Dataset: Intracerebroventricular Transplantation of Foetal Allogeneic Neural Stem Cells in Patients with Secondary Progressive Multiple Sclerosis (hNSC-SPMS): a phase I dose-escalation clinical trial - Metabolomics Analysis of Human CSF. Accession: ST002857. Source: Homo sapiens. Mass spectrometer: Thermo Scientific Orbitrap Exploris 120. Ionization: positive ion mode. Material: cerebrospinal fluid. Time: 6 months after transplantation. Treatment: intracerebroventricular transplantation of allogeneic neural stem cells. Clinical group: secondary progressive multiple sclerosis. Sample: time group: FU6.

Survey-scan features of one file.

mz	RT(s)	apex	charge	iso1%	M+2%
523.0976	157	5.1e4	-	-	-
614.1979	157	3.7e4	-	-	-
852.2308	158	5.0e5	1	72	64
679.4185	158	4.1e5	1	45	-
123.9645	158	1.7e5	-	-	-
447.1005	158	1.7e5	1	43	16
389.1119	158	1.2e5	-	-	-
674.4628	158	1.1e5	-	-	-
556.1556	158	1.0e5	1	44	-
170.0964	158	8.3e4	-	-	-
795.2041	158	6.8e4	-	-	-
825.5543	158	4.4e4	-	-	-
127.0867	158	3.9e4	-	-	-
828.8107	158	3.8e4	-	-	-
355.0699	158	5.7e5	1	33	16
711.1281	158	5.0e5	1	53	34
613.1479	158	4.2e5	1	49	32
605.4240	158	3.8e5	1	34	8
649.4503	158	2.2e5	1	39	-
600.4685	158	2.0e5	1	48	-
373.0806	158	1.9e5	-	-	-
657.1119	158	1.9e5	1	53	-
651.1040	158	1.6e5	-	-	-
521.1183	158	1.4e5	1	48	-
644.4948	158	1.2e5	1	42	-
776.2327	158	1.1e5	1	65	43
706.1726	158	9.2e4	-	-	-
572.1506	158	8.5e4	-	-	-
629.0987	158	7.9e4	1	45	-
660.2029	158	7.7e4	-	-	-
645.0935	158	6.2e4	-	-	-
577.1055	158	5.8e4	-	-	-
728.1436	158	4.6e4	-	-	-
523.1824	158	4.2e4	-	-	-
667.0756	158	3.9e4	-	-	-
781.5290	158	1.4e5	1	38	-
402.2588	158	8.4e4	-	-	-
839.8414	158	4.2e4	-	-	-
414.0908	158	3.6e4	-	-	-
424.3115	158	6.6e4	-	-	-
599.0878	158	5.1e4	1	51	-
700.3144	159	4.9e5	1	40	-
556.4421	159	3.3e5	1	32	-
713.1072	159	2.5e5	1	54	38
737.5027	159	1.9e5	1	34	-
682.3637	159	1.8e5	1	38	-
795.2625	159	1.7e5	-	-	-
638.1095	159	1.4e5	-	-	-
863.2502	159	1.4e5	-	-	-
554.1764	159	1.2e5	-	-	-
639.1070	159	1.1e5	-	-	-
632.1538	159	9.7e4	-	-	-
732.5472	159	7.7e4	-	-	-
710.3947	159	4.9e4	-	-	-
727.2753	159	5.7e5	1	38	10
103.9556	159	1.2e5	-	-	-
112.0181	159	7.0e4	-	-	-
105.9537	159	6.7e4	-	-	-
931.2336	159	5.1e4	-	-	-
778.2116	159	4.1e4	-	-	-
110.0202	159	5.0e5	-	-	-
783.1674	159	2.6e5	1	68	52
656.2268	159	7.7e4	1	59	48
611.1685	159	3.9e4	-	-	-
702.1380	159	3.6e4	-	-	-
693.4763	160	2.3e5	1	38	-
649.1244	160	1.8e5	1	43	37
688.5213	160	1.3e5	1	28	-
538.1815	160	1.2e5	1	39	-
593.1580	160	8.4e4	1	26	-
399.2144	160	4.9e4	-	-	-
701.1383	160	4.0e4	-	-	-
512.4160	160	5.1e5	1	27	-
613.1480	160	3.3e5	-	-	-
158.0964	160	8.8e4	-	-	-
110.5218	160	6.1e4	-	-	-
118.1228	160	4.3e4	-	-	-
651.1041	160	3.8e5	1	46	36
649.4503	160	3.5e5	1	29	-
657.1121	160	2.7e5	1	52	41
644.4947	160	2.1e5	-	-	-
658.2059	160	2.0e5	1	50	40
154.9902	160	1.1e5	-	-	-
543.1367	160	1.0e5	1	36	23
725.0991	160	8.1e4	-	-	-
430.3891	160	8.0e4	-	-	-
468.3896	160	3.9e5	1	33	-
247.1666	160	3.1e5	-	-	-
723.1433	160	1.3e5	1	50	-
435.2025	160	8.0e4	-	-	-
109.0226	160	5.4e4	-	-	-
540.1782	160	4.5e4	-	-	-
363.3105	160	4.2e4	-	-	-
558.8572	160	3.9e4	-	-	-
80.0495	161	6.2e5	-	-	-
380.3371	161	1.5e5	-	-	-
548.3010	161	5.7e5	1	36	8
713.1072	161	4.8e5	1	58	43
605.4241	161	4.5e5	1	44	-
531.2744	161	4.1e5	1	42	-
83.0605	161	4.1e5	-	-	-
576.3323	161	3.8e5	1	36	-
600.4685	161	2.4e5	-	-	-
424.3634	161	2.4e5	1	22	-
708.1518	161	1.6e5	-	-	-
569.2303	161	1.6e5	-	-	-
130.1591	161	1.5e5	-	-	-
87.0918	161	1.5e5	-	-	-
540.1242	161	7.5e4	-	-	-
391.1763	161	5.1e4	-	-	-
769.1353	161	4.5e4	-	-	-
710.1486	161	3.8e4	-	-	-
760.5857	161	3.8e4	-	-	-
545.0796	161	6.0e5	1	39	28
113.0711	161	5.0e5	-	-	-
124.0870	161	4.5e5	-	-	-
427.3031	161	3.9e5	1	25	-
655.1041	161	1.3e5	1	54	-
690.1414	161	1.3e5	1	60	38
101.0711	161	9.3e4	-	-	-
125.0711	161	5.1e4	-	-	-
697.0946	161	5.1e4	-	-	-
561.3976	161	6.9e5	1	35	6
621.0776	161	2.0e5	-	-	-
785.0659	161	1.6e5	1	62	-
691.3140	161	1.2e5	1	36	-
717.0787	161	1.2e5	1	53	44
336.1298	162	6.5e5	1	6	14
313.1138	162	5.9e5	1	5	14
135.0030	162	3.3e5	-	-	-
322.0777	162	2.9e5	-	-	-
281.0511	162	2.8e5	-	-	-
773.0741	162	2.5e5	1	58	41
561.1111	162	2.3e5	1	39	26
316.0920	162	1.8e5	-	-	-
300.0608	162	1.4e5	-	-	-
337.1291	162	9.7e4	-	-	-
935.1637	162	5.8e4	1	84	76
115.0731	162	4.3e4	-	-	-
132.0033	162	3.9e4	-	-	-
427.2456	162	4.4e5	1	29	-
835.1238	162	2.2e5	1	65	51
397.2925	162	1.7e5	1	19	-
767.1363	162	1.0e5	1	61	-
314.1126	162	9.2e4	-	-	-
340.3574	162	8.0e4	-	-	-
213.1418	162	7.2e4	-	-	-
264.0902	162	6.4e4	-	-	-
465.2800	162	5.4e4	-	-	-
335.0958	162	5.4e4	-	-	-
338.1091	162	5.1e4	-	-	-
282.0505	162	4.4e4	-	-	-
633.1158	162	4.3e4	1	54	-
788.6169	162	4.0e4	2	110	-
323.0767	162	3.8e4	-	-	-
324.0747	162	3.7e4	-	-	-
341.2663	162	5.2e5	1	19	-
512.4159	162	2.7e5	-	-	-
499.1283	162	1.3e5	-	-	-
131.5336	162	4.4e4	-	-	-
857.1059	162	4.2e4	1	84	-
931.2044	163	4.1e5	1	77	57
523.0977	163	5.6e4	-	-	-
570.1713	163	3.7e5	1	44	-
468.3897	163	2.8e5	1	24	-
521.1185	163	1.5e5	1	39	27
505.0871	163	1.5e5	1	52	27
762.1808	163	1.0e5	-	-	-
926.2489	163	6.3e4	1	90	-
141.1023	163	6.3e4	-	-	-
764.1788	163	5.4e4	-	-	-
598.2026	163	5.4e4	-	-	-
475.3059	163	3.6e4	-	-	-
597.2019	163	6.8e4	-	-	-
403.1275	163	2.6e5	1	16	-
372.1006	163	2.3e5	-	-	-
424.3634	163	1.8e5	-	-	-
373.0981	163	1.5e5	1	25	-
420.1541	163	1.1e5	-	-	-
109.5218	163	3.9e4	-	-	-
763.0840	164	6.4e5	1	58	42
655.1042	164	2.2e5	1	50	35
912.1977	164	2.0e5	1	90	69
695.0966	164	1.3e5	1	54	-
690.1413	164	1.3e5	1	60	-
717.0785	164	7.5e4	1	60	-
453.2930	164	5.6e4	-	-	-
786.0665	164	5.0e4	1	77	-
673.1149	164	4.5e4	-	-	-
380.3371	164	1.3e5	-	-	-
745.1544	164	1.2e5	1	55	43
83.0605	164	1.9e5	-	-	-
397.2925	164	1.4e5	1	23	-
431.2796	164	9.0e4	2	45	-
428.8021	164	4.4e4	-	-	-
917.1531	165	3.6e5	1	66	70
336.3109	165	1.3e5	-	-	-
319.2843	165	9.0e4	-	-	-
622.0776	165	8.1e4	-	-	-
623.0746	165	6.0e4	1	37	-
248.1699	165	4.5e4	-	-	-
751.5183	165	4.4e4	-	-	-
495.2907	165	1.1e5	1	27	-
103.9556	165	1.0e5	-	-	-
387.3106	165	9.7e4	-	-	-
603.1801	165	3.8e4	-	-	-
467.2052	165	2.3e5	1	19	-
507.0945	165	6.5e4	-	-	-
707.4921	166	8.9e4	1	30	-
535.1927	166	5.5e4	-	-	-
702.5369	166	4.1e4	-	-	-
110.5217	166	3.9e4	-	-	-
376.3187	166	6.1e4	-	-	-
727.1433	166	5.2e4	-	-	-
785.1468	166	3.0e5	1	66	51
663.4668	166	1.5e5	1	42	-
723.1437	166	6.0e4	1	56	92
649.1457	166	5.4e4	-	-	-
165.1135	166	3.7e4	-	-	-
124.0871	166	3.7e5	-	-	-
658.5105	166	1.0e5	1	34	-
123.0792	166	8.8e4	-	-	-
163.0978	166	7.7e4	-	-	-
111.0919	166	5.8e4	-	-	-
780.1912	166	4.8e4	-	-	-
616.1227	166	4.3e4	-	-	-
99.0555	167	2.1e5	-	-	-
83.0605	167	1.4e5	-	-	-
87.0918	167	1.3e5	-	-	-
103.9555	167	1.0e5	-	-	-
101.0711	167	6.2e4	-	-	-
112.0871	167	5.1e4	-	-	-
304.2999	167	4.5e4	-	-	-
689.0653	167	4.2e4	1	64	-
427.2456	167	1.9e5	1	32	-
614.4843	167	1.8e5	1	33	-
171.1492	167	5.9e4	-	-	-
874.1602	167	5.5e4	1	72	-
852.2305	167	3.3e5	1	77	56
447.1847	167	1.8e5	-	-	-
794.2069	167	4.3e4	-	-	-
850.2515	167	4.0e4	-	-	-
629.0985	167	3.6e5	1	42	25
565.0821	167	3.0e5	1	41	22
570.4579	167	1.8e5	-	-	-
583.0931	167	1.6e5	1	42	-
840.1578	167	1.6e5	1	74	53
561.1111	167	1.6e5	1	32	27
799.1626	167	9.3e4	1	53	61
575.4133	168	6.7e5	1	29	6
845.1134	168	5.4e5	1	65	51
540.1243	168	3.3e5	1	44	23
523.0975	168	3.1e5	1	35	21
469.3136	168	2.8e5	1	29	-
613.0672	168	1.7e5	1	43	31
651.0804	168	9.3e4	1	48	-
697.0758	168	1.2e5	1	50	-
835.6667	168	3.8e4	-	-	-
429.0888	168	5.9e5	1	24	24
619.4397	168	3.2e5	1	40	10
420.8851	168	3.1e5	-	-	-
472.9021	168	3.1e5	-	-	-
352.8976	168	2.8e5	-	-	-
73.0465	168	1.9e5	-	-	-
488.8728	168	1.9e5	-	-	-
556.8602	168	1.3e5	-	-	-
542.9279	168	1.1e5	-	-	-
535.1709	168	1.1e5	1	29	-
256.9620	168	8.8e4	-	-	-
879.1678	168	6.3e4	1	76	72
610.9151	168	6.0e4	-	-	-
326.8769	168	5.7e4	-	-	-
300.0552	168	5.5e4	2	34	-
378.9005	168	5.2e4	-	-	-
286.9071	168	4.5e4	-	-	-
493.2024	168	4.2e4	-	-	-
504.1577	168	4.0e4	-	-	-
446.8876	168	3.9e4	-	-	-
268.9621	168	3.6e4	-	-	-
114.0735	168	6.8e5	1	5	3
634.8765	168	6.1e5	1	10	-
401.0755	168	6.0e5	1	28	17
135.0030	168	5.9e5	-	-	-
270.9777	168	5.0e5	1	5	-
415.0369	168	4.9e5	1	27	21
702.8640	168	4.8e5	-	-	-
391.0912	168	4.7e5	1	28	18
473.1151	168	4.1e5	1	26	19
540.8897	168	3.4e5	-	-	-
467.1238	168	3.1e5	1	22	-
218.9197	168	2.8e5	-	-	-
447.0998	168	2.4e5	1	32	25
553.1004	168	2.2e5	1	38	37
80.9479	168	2.0e5	-	-	-
406.9526	168	1.8e5	-	-	-
474.9400	168	1.8e5	-	-	-
359.0285	168	1.3e5	1	24	-
242.9255	168	1.3e5	-	-	-
382.0446	168	1.2e5	-	-	-
284.9102	168	1.1e5	-	-	-
354.8947	168	8.9e4	-	-	-
414.1069	168	7.9e4	-	-	-
82.9450	168	7.8e4	-	-	-
338.9651	168	7.5e4	-	-	-
503.1620	168	7.5e4	-	-	-
171.9430	168	7.4e4	-	-	-
243.9417	168	7.3e4	-	-	-
326.9665	168	6.3e4	-	-	-
599.3747	168	6.3e4	-	-	-
810.5994	168	6.0e4	-	-	-
373.0805	168	5.9e4	-	-	-
107.9670	168	5.9e4	-	-	-
132.0033	168	5.8e4	-	-	-
490.8694	168	5.6e4	-	-	-
141.9586	168	5.6e4	-	-	-
162.9070	168	5.5e4	-	-	-
132.9873	168	5.4e4	-	-	-
460.9249	168	5.2e4	-	-	-
120.9874	168	4.8e4	-	-	-
147.0641	168	4.7e4	-	-	-
136.0482	168	4.3e4	-	-	-
115.0731	168	4.2e4	-	-	-
782.5677	168	4.0e4	1	58	-
426.2181	169	3.2e5	-	-	-
763.0840	169	3.2e5	1	54	40
717.0785	169	9.5e4	-	-	-
785.0662	169	5.5e4	-	-	-
719.0765	169	3.7e4	-	-	-
711.1282	169	1.1e5	-	-	-
713.1264	169	4.2e4	1	49	-
699.0717	169	4.1e4	1	48	-
482.4054	170	3.2e5	1	27	6
526.4316	170	2.4e5	1	24	-
505.0870	170	1.2e5	1	34	33
225.0429	170	8.9e4	-	-	-
695.0967	170	7.1e4	-	-	-
711.1654	170	5.3e4	-	-	-
702.2141	170	3.2e5	1	66	41
685.4361	170	2.3e5	1	42	-
635.1302	170	2.0e5	-	-	-
451.3396	170	9.6e4	-	-	-
788.1448	170	8.9e4	-	-	-
709.1481	170	8.5e4	-	-	-
374.3029	170	5.0e4	-	-	-
619.3101	170	4.8e4	-	-	-
575.2837	170	4.3e4	-	-	-
785.1467	170	4.1e5	1	64	-
140.0683	170	3.3e5	1	6	-
234.1319	170	1.2e5	2	26	-
713.1073	170	1.2e5	1	60	50
437.1935	170	7.8e4	1	28	-
254.6452	170	7.5e4	-	-	-
804.8451	170	4.9e4	-	-	-
83.0605	170	6.8e5	-	-	-
239.2369	170	1.9e5	-	-	-
353.2663	170	1.9e5	1	19	-
312.3262	170	1.1e5	-	-	-
112.0871	170	1.0e5	-	-	-
841.0614	170	9.1e4	1	50	43
278.2115	170	7.2e4	-	-	-
427.2456	170	6.7e4	-	-	-
683.5434	170	5.1e4	-	-	-
188.0004	170	4.6e4	-	-	-
425.2875	171	4.5e5	1	25	-
110.0715	171	1.2e5	-	-	-
780.1911	171	5.5e4	-	-	-
108.0684	171	5.4e4	-	-	-
124.0871	171	5.9e5	-	-	-
852.2304	171	3.9e5	-	-	-
163.0978	171	1.7e5	-	-	-
87.0918	171	1.7e5	-	-	-
727.1231	171	1.7e5	1	51	37
126.1027	171	1.4e5	-	-	-
651.1254	171	1.2e5	-	-	-
350.3265	171	1.0e5	-	-	-
818.1936	171	9.5e4	1	69	42
817.1934	171	9.3e4	-	-	-
636.1306	171	9.3e4	1	61	30
161.0822	171	6.5e4	-	-	-
149.0822	171	5.9e4	-	-	-
853.2308	171	3.8e5	1	62	32
721.1854	171	3.1e5	1	69	42
438.3792	171	3.0e5	1	28	-
716.2297	171	2.1e5	1	60	42
149.0447	171	1.1e5	-	-	-
311.2557	171	1.0e5	-	-	-
768.1185	171	9.4e4	1	76	63
89.5068	171	9.0e4	-	-	-
652.1259	171	8.4e4	-	-	-
97.0762	171	8.2e4	-	-	-
783.1879	171	4.1e4	-	-	-
394.3528	171	2.4e5	-	-	-
98.5122	171	2.1e5	-	-	-
404.2361	171	1.1e5	-	-	-
445.3408	171	1.1e5	-	-	-
261.1309	171	7.9e4	-	-	-
177.0397	172	5.6e5	-	-	-
73.0465	172	4.8e5	-	-	-
247.1666	172	3.1e5	-	-	-
147.0643	172	2.3e5	-	-	-
